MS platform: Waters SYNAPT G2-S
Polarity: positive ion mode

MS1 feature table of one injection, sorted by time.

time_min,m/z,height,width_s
8.55,699.964,3.8e4,26
8.55,568.682,3.6e4,21
8.55,819.515,3.1e4,21
8.55,678.453,2.9e4,16
8.55,552.360,2.9e4,26
8.55,669.437,2.7e4,16
8.55,688.418,2.5e4,13
8.55,691.451,2.2e4,21
8.55,632.055,2.0e4,21
8.55,841.529,1.7e4,26
8.55,711.437,1.5e4,14
8.55,646.730,1.4e4,35
8.55,661.406,1.1e4,48
8.55,594.358,9.6e3,26
8.55,639.392,7.4e3,55
8.55,281.184,5.7e3,43
8.55,551.338,5.4e3,23
8.55,621.387,5.0e3,46
8.55,237.158,4.8e3,39
8.55,705.437,4.7e3,30
8.55,303.196,4.4e3,34
8.63,636.403,1.9e5,18
8.63,658.416,1.7e5,21
8.63,541.344,1.4e5,13
8.63,775.489,5.5e4,21
8.63,509.981,5.0e4,21
8.63,655.938,4.9e4,13
8.63,524.656,4.9e4,21
8.63,539.332,4.5e4,25
8.63,666.406,4.0e4,30
8.63,588.029,3.8e4,26
8.63,602.705,3.1e4,21
8.63,625.411,2.9e4,18
8.63,798.004,2.9e4,25
8.63,647.424,2.6e4,25
8.63,617.380,2.3e4,21
8.63,773.010,2.1e4,13
8.63,645.392,1.5e4,16
8.63,764.500,1.2e4,21
8.63,666.077,1.2e4,26
8.63,664.423,1.1e4,141
8.63,145.123,1.1e4,82
8.63,762.465,9.4e3,25
8.63,680.753,8.9e3,73
8.63,843.524,7.9e3,55
8.63,785.484,7.9e3,55
8.63,666.743,7.3e3,60
8.63,259.170,6.3e3,43
8.63,189.149,6.3e3,68
8.63,660.423,5.4e3,26
8.63,719.476,4.1e3,34
8.63,230.150,3.7e3,39
8.70,614.391,2.0e5,26
8.70,731.463,1.0e5,21
8.70,753.476,8.0e4,18
8.70,558.678,4.7e4,13
8.70,573.353,4.4e4,18
8.70,728.985,3.2e4,26
8.70,603.398,2.6e4,13
8.70,720.472,2.1e4,26
8.70,636.726,2.0e4,30
8.70,848.536,1.7e4,30
8.70,651.737,1.5e4,26
8.70,571.701,1.3e4,21
8.70,159.138,1.2e4,69
8.70,635.405,1.0e4,39
8.70,574.356,8.3e3,25
8.70,203.164,7.5e3,57
8.70,700.099,5.3e3,21
8.70,288.192,4.7e3,34
8.70,208.137,3.5e3,35
8.76,592.377,1.6e5,16
8.76,687.437,1.5e5,21
8.76,709.450,1.1e5,16
8.76,570.866,7.4e4,13
8.76,684.959,4.7e4,13
8.76,544.003,4.5e4,25
8.76,804.510,4.3e4,21
8.76,529.327,3.8e4,13
8.76,707.472,2.9e4,16
8.76,826.524,2.9e4,16
8.76,600.365,2.7e4,16
8.76,607.711,2.5e4,21
8.76,622.052,2.5e4,21
8.76,717.437,2.3e4,13
8.76,696.426,1.5e4,16
8.76,620.398,1.4e4,30
8.76,793.517,1.2e4,18
8.76,579.350,1.1e4,18
8.76,685.422,8.4e3,39
8.76,715.446,8.2e3,43
8.76,310.205,4.7e3,35
8.84,643.411,1.7e5,14
8.84,665.424,1.4e5,18
8.84,548.352,1.2e5,14
8.84,760.484,6.8e4,21
8.84,782.497,4.9e4,26
8.84,662.946,4.4e4,14
8.84,578.026,4.0e4,21
8.84,592.701,3.3e4,21
